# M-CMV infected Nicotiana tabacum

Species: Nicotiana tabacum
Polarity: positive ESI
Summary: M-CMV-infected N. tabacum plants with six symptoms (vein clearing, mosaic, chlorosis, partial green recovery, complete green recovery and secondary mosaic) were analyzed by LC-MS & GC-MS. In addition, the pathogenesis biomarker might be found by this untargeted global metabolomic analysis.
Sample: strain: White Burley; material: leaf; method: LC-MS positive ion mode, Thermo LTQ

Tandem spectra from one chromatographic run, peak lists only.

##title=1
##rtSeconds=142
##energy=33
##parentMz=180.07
M/Z	intensity
71.90	0.020
119.93	0.115
123.01	0.026
131.97	0.120
133.06	0.523
134.04	0.464
135.15	0.093
146.92	0.026
147.95	0.050
150.81	0.039
152.09	0.027
161.01	0.111
162.13	0.173
162.96	1.000
180.18	0.026
//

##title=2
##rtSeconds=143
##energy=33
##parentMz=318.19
M/Z	intensity
120.97	0.041
179.10	0.063
180.11	0.056
187.06	0.140
205.03	0.739
229.05	0.325
247.13	0.558
265.06	1.000
282.86	0.051
300.98	0.769
//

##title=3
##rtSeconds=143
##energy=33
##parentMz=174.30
M/Z	intensity
57.90	0.023
61.91	0.019
72.07	0.051
100.00	0.245
100.99	0.020
114.07	0.162
117.98	0.661
119.06	0.042
126.99	0.026
128.08	0.034
130.04	0.038
132.00	0.013
140.87	0.014
155.14	0.026
156.09	0.317
157.07	0.130
174.21	1.000
//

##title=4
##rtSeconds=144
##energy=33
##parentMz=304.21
M/Z	intensity
111.06	0.021
199.04	0.223
285.22	0.034
286.25	0.203
286.89	1.000
//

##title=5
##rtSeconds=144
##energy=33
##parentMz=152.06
M/Z	intensity
122.95	0.214
124.05	0.039
133.01	0.026
135.11	1.000
151.99	0.032
//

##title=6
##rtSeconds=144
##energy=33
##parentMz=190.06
M/Z	intensity
172.95	1.000
//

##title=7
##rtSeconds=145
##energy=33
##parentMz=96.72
M/Z	intensity
78.97	0.007
96.94	1.000
//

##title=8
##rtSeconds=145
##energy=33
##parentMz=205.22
M/Z	intensity
83.96	0.029
149.01	0.094
158.00	0.075
159.08	0.021
169.00	0.114
170.08	0.304
174.08	0.032
185.36	0.029
186.07	0.523
187.14	1.000
188.14	0.072
//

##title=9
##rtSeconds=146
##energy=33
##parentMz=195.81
M/Z	intensity
163.19	0.237
164.01	1.000
177.09	0.112
177.99	0.054
179.04	0.030
181.55	0.057
//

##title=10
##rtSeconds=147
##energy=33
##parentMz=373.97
M/Z	intensity
177.07	0.245
180.17	0.038
194.97	1.000
356.78	0.085
//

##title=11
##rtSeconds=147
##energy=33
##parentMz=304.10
M/Z	intensity
199.11	0.194
285.70	0.065
286.80	1.000
//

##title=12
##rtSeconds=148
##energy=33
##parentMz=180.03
M/Z	intensity
123.00	0.026
131.98	0.181
133.01	0.595
134.07	0.447
135.13	0.075
137.14	0.028
145.10	0.021
146.92	0.035
148.05	0.046
151.10	0.170
152.07	0.043
161.07	0.084
162.90	1.000
180.23	0.030
//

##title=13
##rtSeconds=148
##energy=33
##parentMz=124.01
M/Z	intensity
67.87	0.061
94.92	0.026
105.94	0.119
106.97	1.000
123.96	0.667
//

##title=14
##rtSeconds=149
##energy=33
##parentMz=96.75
M/Z	intensity
95.88	0.601
96.99	1.000
//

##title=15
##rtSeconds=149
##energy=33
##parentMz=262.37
M/Z	intensity
244.28	1.000
245.34	0.124
//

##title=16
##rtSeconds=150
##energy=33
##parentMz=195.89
M/Z	intensity
149.04	0.023
163.16	0.230
163.90	1.000
177.10	0.073
178.10	0.060
179.12	0.036
181.76	0.054
//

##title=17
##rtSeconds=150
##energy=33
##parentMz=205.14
M/Z	intensity
148.99	0.106
169.00	0.117
170.08	0.294
174.21	0.027
186.21	0.545
187.08	1.000
187.90	0.074
//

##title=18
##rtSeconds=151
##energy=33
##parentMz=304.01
M/Z	intensity
111.05	0.025
198.94	0.203
225.04	0.060
285.38	0.036
286.09	0.151
286.77	1.000
//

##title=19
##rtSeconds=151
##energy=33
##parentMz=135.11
M/Z	intensity
88.95	1.000
106.88	0.041
117.01	0.029
135.02	0.318
//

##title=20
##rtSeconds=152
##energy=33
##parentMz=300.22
M/Z	intensity
283.19	1.000
//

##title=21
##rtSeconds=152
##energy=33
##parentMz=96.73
M/Z	intensity
95.95	0.736
96.90	1.000
//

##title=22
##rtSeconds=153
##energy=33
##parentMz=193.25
M/Z	intensity
119.13	0.029
123.04	1.000
123.99	0.066
134.98	0.040
160.00	0.028
161.03	0.023
174.05	0.036
175.03	0.110
176.03	0.028
193.12	0.627
//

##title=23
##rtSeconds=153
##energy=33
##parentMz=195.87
M/Z	intensity
163.14	0.177
163.98	1.000
177.17	0.051
178.15	0.038
179.17	0.041
181.64	0.051
//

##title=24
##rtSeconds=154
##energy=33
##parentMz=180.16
M/Z	intensity
121.85	0.080
131.84	0.083
133.00	0.498
133.97	0.586
134.96	0.099
135.94	0.077
146.96	0.027
147.93	0.048
151.09	0.031
161.04	0.075
162.25	0.105
163.06	1.000
164.11	0.125
//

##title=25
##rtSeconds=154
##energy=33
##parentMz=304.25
M/Z	intensity
164.85	0.022
199.15	0.177
286.20	0.168
286.94	1.000
//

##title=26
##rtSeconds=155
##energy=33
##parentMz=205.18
M/Z	intensity
149.06	0.137
168.88	0.089
169.97	0.293
174.00	0.038
186.10	0.383
187.08	1.000
188.03	0.065
//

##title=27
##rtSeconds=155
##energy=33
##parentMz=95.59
M/Z	intensity
94.87	0.871
95.85	1.000
//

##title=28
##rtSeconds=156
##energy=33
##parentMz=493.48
M/Z	intensity
214.22	0.036
229.36	0.060
265.25	0.033
322.27	0.104
323.45	0.031
348.14	0.023
351.36	0.023
365.34	0.041
377.32	0.032
393.62	0.022
394.29	0.037
405.37	0.027
408.51	0.024
419.28	0.128
420.45	0.027
422.37	0.083
423.34	0.023
434.39	0.028
436.39	0.152
437.53	0.041
438.45	0.137
439.40	0.025
450.45	0.639
451.55	0.167
464.46	0.526
465.60	0.194
476.34	1.000
477.50	0.223
//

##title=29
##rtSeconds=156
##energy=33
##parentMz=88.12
M/Z	intensity
86.85	0.105
87.86	1.000
//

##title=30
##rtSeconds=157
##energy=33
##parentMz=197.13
M/Z	intensity
151.11	0.059
163.89	0.034
178.24	0.086
179.13	1.000
//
